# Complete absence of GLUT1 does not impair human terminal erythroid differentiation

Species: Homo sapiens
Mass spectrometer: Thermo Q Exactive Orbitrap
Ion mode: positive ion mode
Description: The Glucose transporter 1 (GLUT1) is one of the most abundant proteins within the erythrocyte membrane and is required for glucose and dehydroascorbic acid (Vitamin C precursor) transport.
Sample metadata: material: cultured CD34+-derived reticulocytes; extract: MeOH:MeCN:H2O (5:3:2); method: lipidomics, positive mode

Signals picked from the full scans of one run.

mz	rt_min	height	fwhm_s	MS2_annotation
191.107	4.18	7.7e5	83
394.222	4.20	4.0e6	87	C21H28O6 [M+NH4]+
239.106	4.20	2.0e5	18
461.290	4.20	1.5e5	85
418.222	4.22	3.2e5	83	C23H32NO6+
358.201	4.27	2.7e6	94	Bisphenol A diglycidyl ether, C21H24O4 [M+NH4]+
251.164	4.27	4.0e5	85	C15H23O3+
467.262	4.27	1.9e5	85
419.262	4.37	2.7e5	89
247.051	4.48	5.1e5	68
138.091	4.48	1.8e5	97
418.259	4.50	1.0e6	91	C24H36NO5+
290.082	4.50	3.0e5	60
167.154	4.50	2.7e5	152
271.051	4.61	1.7e5	64
146.154	4.76	4.5e5	118	C8H20NO+
225.209	4.76	1.8e5	60
132.138	4.79	4.2e6	112	C7H18NO+
249.254	4.79	1.1e6	8
235.238	4.79	1.0e6	6
200.059	4.79	6.4e5	6
219.030	4.79	5.9e5	6
219.091	4.79	5.3e5	6
263.269	4.79	4.0e5	8
204.995	4.79	2.7e5	5
263.170	4.79	2.5e5	8
224.026	4.79	2.1e5	5
260.117	4.79	2.0e5	5
236.073	4.79	1.7e5	5
263.160	4.79	1.5e5	5
199.001	4.81	2.4e6	5
139.988	4.81	1.4e6	5
218.032	4.81	9.2e5	5
199.999	4.81	8.3e5	6
159.019	4.81	8.2e5	5
203.113	4.81	6.5e5	6
261.181	4.81	5.2e5	5
184.082	4.81	4.9e5	6
181.015	4.81	4.5e5	6
178.050	4.81	4.2e5	6
140.986	4.81	3.9e5	6
161.014	4.81	3.5e5	5
158.011	4.81	3.1e5	5
197.022	4.81	2.9e5	5
238.061	4.81	2.6e5	5
155.995	4.81	2.3e5	5
157.975	4.81	2.3e5	5
244.140	4.81	2.2e5	6
140.996	4.81	2.2e5	5
183.010	4.81	2.1e5	6
175.001	4.81	2.0e5	6
160.017	4.81	1.8e5	6
181.028	4.81	1.7e5	6
216.028	4.81	1.7e5	5
180.045	4.81	1.6e5	6
216.053	4.81	1.5e5	5
395.411	4.83	4.8e6	5
198.209	4.83	4.2e6	5
146.165	4.83	3.3e6	5	spermidine, C7H19N3 [M+H]+
256.275	4.83	1.9e6	5	C15H34N3+
227.223	4.83	1.1e6	5	C12H27N4+
158.165	4.83	9.7e5	5	C8H20N3+
282.291	4.83	6.5e5	5	C17H36N3+
184.181	4.83	4.2e5	5	C10H22N3+
129.139	4.83	2.4e5	5	C7H17N2+
431.388	4.83	2.2e5	5
277.176	4.85	4.0e6	5	C12H25N2O5+
245.234	4.85	7.2e5	5	N1-acetylspermine, C12H28N4O [M+H]+
233.150	4.85	3.3e5	6
154.120	4.85	2.8e5	8
215.223	4.85	2.2e5	5	C11H27N4+
279.254	4.85	2.0e5	5
